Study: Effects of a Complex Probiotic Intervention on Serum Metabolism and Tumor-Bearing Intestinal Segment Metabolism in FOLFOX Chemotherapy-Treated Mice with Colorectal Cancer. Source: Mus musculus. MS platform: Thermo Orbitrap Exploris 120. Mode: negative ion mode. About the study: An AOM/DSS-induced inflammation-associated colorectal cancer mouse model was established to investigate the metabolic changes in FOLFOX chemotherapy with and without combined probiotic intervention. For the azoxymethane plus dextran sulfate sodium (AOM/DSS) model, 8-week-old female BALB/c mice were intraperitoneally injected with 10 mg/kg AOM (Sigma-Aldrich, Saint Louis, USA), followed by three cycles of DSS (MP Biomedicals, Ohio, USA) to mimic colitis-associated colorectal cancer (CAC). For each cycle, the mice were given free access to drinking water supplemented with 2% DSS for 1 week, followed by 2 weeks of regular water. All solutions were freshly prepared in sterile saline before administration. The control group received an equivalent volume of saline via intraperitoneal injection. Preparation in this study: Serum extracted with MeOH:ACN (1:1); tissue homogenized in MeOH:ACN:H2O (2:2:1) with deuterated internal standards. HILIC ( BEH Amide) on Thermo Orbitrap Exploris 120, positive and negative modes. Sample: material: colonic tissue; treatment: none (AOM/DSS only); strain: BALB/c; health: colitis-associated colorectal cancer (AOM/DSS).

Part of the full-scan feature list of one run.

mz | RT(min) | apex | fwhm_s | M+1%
266.042 | 1.22 | 2.3e5 | 15 | -
238.048 | 1.22 | 2.1e5 | 5 | -
222.033 | 1.22 | 2.1e5 | 10 | -
193.024 | 1.22 | 2.0e5 | 23 | -
315.048 | 1.22 | 1.9e5 | 6 | -
245.077 | 1.22 | 1.7e5 | 3 | -
405.203 | 1.23 | 2.3e6 | 10 | 26
353.232 | 1.23 | 1.9e6 | 13 | 18
167.016 | 1.23 | 6.7e5 | 4 | -
192.989 | 1.23 | 5.2e5 | 4 | -
154.036 | 1.23 | 4.7e5 | 39 | -
205.035 | 1.23 | 4.6e5 | 18 | -
225.993 | 1.23 | 4.6e5 | 8 | -
217.034 | 1.23 | 4.3e5 | 7 | -
174.001 | 1.23 | 4.1e5 | 6 | -
198.026 | 1.23 | 3.7e5 | 6 | -
245.092 | 1.23 | 2.9e5 | 9 | -
176.034 | 1.23 | 2.3e5 | 13 | -
200.998 | 1.23 | 2.3e5 | 8 | -
313.069 | 1.23 | 2.1e5 | 3 | -
216.016 | 1.23 | 1.9e5 | 6 | -
197.021 | 1.23 | 1.7e5 | 19 | -
166.007 | 1.25 | 6.9e5 | 5 | -
209.998 | 1.25 | 2.1e5 | 8 | -
288.921 | 1.25 | 2.0e5 | 7 | -
230.023 | 1.25 | 2.0e5 | 31 | -
294.178 | 1.25 | 1.7e5 | 6 | -
75.008 | 1.26 | 7.3e5 | 17 | -
198.017 | 1.26 | 3.7e5 | 14 | -
211.000 | 1.26 | 3.2e5 | 7 | -
1017.347 | 1.26 | 2.3e5 | 3 | -
951.019 | 1.26 | 2.2e5 | 5 | -
317.224 | 1.26 | 2.2e5 | 16 | -
1018.274 | 1.26 | 2.0e5 | 4 | -
303.011 | 1.26 | 2.0e5 | 7 | -
1053.345 | 1.27 | 4.1e5 | 11 | -
1051.348 | 1.27 | 3.5e5 | 13 | -
978.679 | 1.27 | 3.3e5 | 5 | -
1015.348 | 1.27 | 3.2e5 | 13 | -
979.346 | 1.27 | 3.1e5 | 13 | -
1016.680 | 1.27 | 2.9e5 | 5 | -
112.012 | 1.27 | 2.4e5 | 13 | -
333.206 | 1.27 | 2.4e5 | 8 | -
835.342 | 1.27 | 2.3e5 | 11 | -
70.946 | 1.28 | 6.1e5 | 13 | -
980.010 | 1.28 | 4.5e5 | 4 | -
982.009 | 1.28 | 4.1e5 | 5 | -
944.510 | 1.28 | 4.1e5 | 3 | 136
943.510 | 1.28 | 3.8e5 | 5 | -
1052.679 | 1.28 | 3.8e5 | 5 | -
838.669 | 1.28 | 3.7e5 | 4 | -
1014.681 | 1.28 | 3.5e5 | 3 | -
301.068 | 1.28 | 3.3e5 | 5 | -
693.334 | 1.28 | 2.7e5 | 13 | -
783.003 | 1.28 | 2.6e5 | 3 | -
329.151 | 1.28 | 2.4e5 | 12 | -
197.044 | 1.28 | 2.1e5 | 5 | -
947.507 | 1.28 | 1.8e5 | 9 | -
167.016 | 1.29 | 8.7e5 | 4 | -
837.005 | 1.29 | 4.4e5 | 3 | 57
1050.684 | 1.29 | 4.3e5 | 6 | -
199.001 | 1.29 | 4.0e5 | 10 | -
1054.011 | 1.29 | 3.9e5 | 6 | -
836.506 | 1.29 | 2.2e5 | 11 | -
978.015 | 1.29 | 2.2e5 | 12 | -
223.976 | 1.30 | 6.3e5 | 7 | -
358.044 | 1.30 | 4.3e5 | 8 | -
981.342 | 1.30 | 4.1e5 | 5 | -
355.023 | 1.30 | 3.9e5 | 3 | -
211.108 | 1.30 | 3.5e5 | 20 | -
106.980 | 1.30 | 3.5e5 | 6 | -
197.092 | 1.30 | 3.1e5 | 6 | -
696.662 | 1.30 | 3.0e5 | 13 | -
1016.014 | 1.30 | 3.0e5 | 8 | -
225.972 | 1.30 | 2.8e5 | 4 | -
356.028 | 1.30 | 2.7e5 | 6 | -
1105.022 | 1.30 | 2.4e5 | 4 | -
248.092 | 1.30 | 2.3e5 | 11 | -
213.007 | 1.31 | 2.2e6 | 3 | -
321.093 | 1.31 | 1.9e6 | 3 | -
103.003 | 1.31 | 1.8e6 | 12 | -
236.092 | 1.31 | 1.6e6 | 7 | -
131.071 | 1.31 | 1.3e6 | 3 | -
204.069 | 1.31 | 8.1e5 | 3 | -
129.996 | 1.31 | 7.5e5 | 5 | -
375.183 | 1.31 | 6.4e5 | 4 | -
413.162 | 1.31 | 6.0e5 | 4 | -
441.239 | 1.31 | 5.8e5 | 12 | 32
357.070 | 1.31 | 5.0e5 | 3 | -
154.014 | 1.31 | 4.2e5 | 4 | -
339.208 | 1.31 | 3.0e5 | 12 | -
130.889 | 1.31 | 3.0e5 | 11 | -
206.045 | 1.31 | 2.9e5 | 6 | -
489.320 | 1.31 | 2.1e5 | 3 | -
315.208 | 1.31 | 1.8e5 | 14 | -
162.842 | 1.31 | 1.7e5 | 14 | -
295.049 | 1.32 | 1.8e6 | 3 | 15
147.029 | 1.32 | 1.1e6 | 44 | -
311.023 | 1.32 | 1.1e6 | 3 | -
329.189 | 1.32 | 7.1e5 | 4 | -
